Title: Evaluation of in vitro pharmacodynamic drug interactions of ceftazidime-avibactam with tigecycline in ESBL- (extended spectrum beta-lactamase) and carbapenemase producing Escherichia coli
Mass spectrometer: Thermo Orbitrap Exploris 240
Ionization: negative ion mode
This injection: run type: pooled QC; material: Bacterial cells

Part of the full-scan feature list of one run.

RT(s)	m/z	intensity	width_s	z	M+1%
593	230.0396	5.0e5	7	-	-
593	73.0296	3.4e5	7	-	-
594	156.9910	6.8e5	5	-	-
594	227.0651	2.9e5	8	1	9
594	61.0182	1.9e6	3	-	-
594	123.9022	8.6e5	16	-	-
594	184.9190	1.0e5	56	-	-
595	125.9007	2.9e5	4	-	-
595	61.0182	2.0e6	3	-	-
596	73.0296	3.6e5	3	-	-
597	180.9237	6.6e5	33	-	-
597	136.8634	4.9e5	7	-	-
598	61.0182	2.0e6	3	-	-
598	179.0383	1.5e5	18	1	10
599	73.0296	3.4e5	3	-	-
600	125.0433	3.3e5	8	1	5
600	130.9924	1.1e5	7	-	-
600	61.0182	2.0e6	4	-	-
600	134.8651	9.3e5	102	-	-
600	136.8634	4.9e5	7	-	-
600	182.9218	2.7e5	56	1	4
600	284.1366	1.5e5	6	1	14
601	134.8663	4.0e5	103	-	-
603	89.0245	4.9e5	6	-	-
603	138.8603	1.0e5	77	-	-
604	217.0032	4.6e5	145	-	-
604	155.8744	8.4e4	88	-	-
604	61.0181	1.9e6	2	-	-
605	108.0425	3.8e5	2	-	-
606	136.8633	4.5e5	3	-	-
606	61.0182	2.0e6	3	-	-
606	89.0245	4.9e5	8	-	-
606	83.0252	4.0e5	31	-	-
607	73.0296	3.8e5	8	-	-
607	141.0206	9.2e4	5	-	-
608	61.0182	2.0e6	4	-	-
608	155.0019	3.2e5	30	-	-
608	251.0774	1.5e5	6	1	13
609	136.8634	4.0e5	3	-	-
609	179.0563	1.8e5	26	1	9
609	156.9910	6.5e5	6	-	-
609	127.8975	1.4e5	127	-	-
609	250.9817	1.2e5	90	-	-
609	107.0392	9.5e4	8	-	-
610	239.0742	8.8e5	6	-	-
610	190.0457	7.4e5	9	1	2
610	77.0286	4.5e5	11	-	-
610	166.0012	1.7e5	10	-	-
610	106.0412	1.3e5	3	-	-
611	245.0601	2.9e5	22	-	-
611	291.1142	1.4e5	9	-	-
611	282.0078	9.9e4	7	-	-
611	278.0007	9.4e4	26	-	-
611	154.0624	9.1e4	18	-	-
611	160.0825	1.4e6	37	-	-
612	61.0181	1.9e6	3	-	-
613	125.9004	3.6e5	73	-	-
614	156.9910	6.9e5	3	-	-
614	89.0245	4.8e5	4	-	-
614	259.1301	1.1e5	8	1	16
615	180.9240	4.4e5	3	-	-
615	136.8634	3.9e5	5	-	-
616	61.0181	1.9e6	3	-	-
616	61.0182	1.9e6	5	-	-
616	73.0296	3.7e5	8	-	-
617	321.0497	1.5e5	9	1	16
618	132.8680	1.6e6	8	-	-
618	136.8634	4.1e5	9	-	-
618	156.9910	6.4e5	9	-	-
619	61.0182	1.9e6	5	-	-
619	61.9879	1.1e5	4	-	-
621	61.0182	1.9e6	4	-	-
621	155.0019	3.5e5	5	-	-
621	232.9248	1.0e5	105	-	-
623	61.0182	1.8e6	3	-	-
623	132.8679	1.4e6	5	-	-
623	73.0296	4.0e5	6	-	-
623	242.0856	8.8e4	56	-	-
624	155.0019	3.6e5	8	-	-
624	179.0383	1.3e5	14	-	-
625	156.9910	5.7e5	3	-	-
625	377.0924	1.2e5	68	-	-
628	127.0014	8.6e5	8	-	-
628	89.0245	4.6e5	6	-	-
628	61.0182	1.9e6	3	-	-
628	136.8634	3.9e5	8	-	-
628	73.0296	3.7e5	8	-	-
629	131.0352	1.7e5	6	1	5
629	61.0182	1.9e6	3	-	-
629	256.1305	4.6e5	6	1	12
629	259.1301	1.4e5	6	1	13
629	179.0383	1.3e5	7	-	-
631	65.0146	1.5e5	111	-	-
631	132.8680	1.4e6	4	-	-
631	123.9022	8.8e5	58	-	-
632	156.9911	6.2e5	6	-	-
632	89.0245	4.7e5	4	-	-
632	155.0019	4.3e5	17	-	-
633	61.0182	1.9e6	4	-	-
633	127.0014	8.0e5	42	-	-
633	125.9001	3.3e5	38	-	-
634	61.0182	1.8e6	3	-	-
636	73.0296	3.8e5	8	-	-
637	61.0182	2.0e6	3	-	-
637	132.8680	1.3e6	8	-	-
637	156.9911	5.9e5	10	-	-
637	136.8634	3.3e5	6	-	-
637	179.0384	1.3e5	5	-	-
638	89.0245	4.5e5	8	-	-
639	134.8951	2.6e5	4	-	-
639	245.1145	1.1e5	6	1	15
640	180.9238	2.5e5	20	-	-
641	136.8634	3.4e5	4	-	-
641	83.0252	3.2e5	14	-	-
641	212.8349	9.3e4	105	-	-
643	61.0182	1.9e6	3	-	-
643	89.0245	4.3e5	2	-	-
645	132.8680	1.2e6	3	-	-
645	73.0296	3.7e5	7	-	-
645	156.9911	5.7e5	3	-	-
645	89.0245	4.5e5	7	-	-
646	194.9060	5.9e5	18	-	-
646	214.8331	9.0e4	105	-	-
646	61.0182	1.8e6	4	-	-
646	136.8634	3.2e5	5	-	-
648	89.0245	4.6e5	7	-	-
649	330.0612	1.1e5	9	-	-
650	156.9910	5.6e5	4	-	-
651	132.8680	1.1e6	3	-	-
651	61.0182	1.9e6	4	-	-
651	73.0296	3.9e5	4	-	-
651	136.8633	2.8e5	5	-	-
653	156.9910	5.4e5	7	-	-
655	61.0181	2.0e6	11	-	-
655	155.0019	4.4e5	11	-	-
655	410.5642	2.1e5	6	2	30
657	132.8680	1.4e6	18	-	-
657	125.9004	3.2e5	90	-	-
658	245.1144	6.1e5	6	1	9
658	288.1203	4.2e5	7	1	13
658	131.0351	3.2e5	18	1	6
660	156.9910	5.4e5	9	-	-
660	179.0383	1.6e5	31	-	-
660	278.0187	1.6e5	101	-	-
661	249.0552	5.2e5	7	1	6
662	89.0245	4.9e5	45	-	-
662	155.0019	4.6e5	6	1	3
663	123.9022	7.1e5	2	-	-
663	73.0295	3.7e5	6	-	-
664	146.9661	2.1e6	7	-	-
664	61.0181	1.9e6	3	-	-
664	123.9022	8.5e5	6	-	-
665	83.0251	4.4e5	9	-	-
665	106.0412	1.8e5	3	-	-
666	136.8634	3.3e5	14	-	-
666	61.0181	1.9e6	4	-	-
667	276.0233	4.1e5	99	-	-
669	73.0295	3.9e5	6	-	-
671	156.9910	5.0e5	8	-	-
671	73.0296	3.9e5	2	-	-
672	208.9348	1.7e5	69	-	-
673	179.0383	1.6e5	6	-	-
675	155.0019	5.6e5	19	-	-
675	344.0328	3.1e5	9	1	9
675	272.0889	3.1e5	5	1	10
675	61.9892	9.5e4	6	-	-
675	288.0663	9.2e4	6	-	-
675	76.5199	9.0e4	6	-	-
676	61.0181	2.2e6	11	-	-
676	328.0587	1.1e6	9	1	11
676	406.0023	5.8e5	4	1	14
676	653.1393	4.4e5	5	1	22
676	73.0296	4.1e5	6	-	-
676	307.0746	3.2e5	6	-	-
676	635.1420	2.8e5	5	1	20
676	428.0593	2.8e5	10	1	13
676	613.1599	2.4e5	4	1	21
676	675.1210	1.4e5	6	1	24
676	187.0249	1.4e5	4	-	-
676	347.0531	1.2e5	7	-	-
676	332.1466	1.0e5	5	-	-
676	325.9911	8.8e4	4	-	-
676	245.1144	1.3e6	5	1	10
676	136.8918	5.0e5	13	-	-
676	410.0621	1.1e5	12	-	-
676	657.1242	9.1e4	6	1	25
677	83.0252	4.0e5	71	-	-
677	179.0383	1.6e5	9	-	-
677	106.0412	1.1e5	3	-	-
677	309.1094	1.1e5	5	-	-
679	110.9854	1.2e5	9	-	-
680	156.9910	4.6e5	24	-	-
680	167.8777	3.3e5	4	-	-
680	169.8774	3.1e5	5	-	-
680	160.9116	1.3e5	4	-	-
680	158.9120	1.2e5	4	-	-
680	171.8745	1.0e5	5	-	-
680	61.0182	2.0e6	3	-	-
680	272.8833	2.3e5	6	-	-
680	169.8748	1.0e5	5	-	-
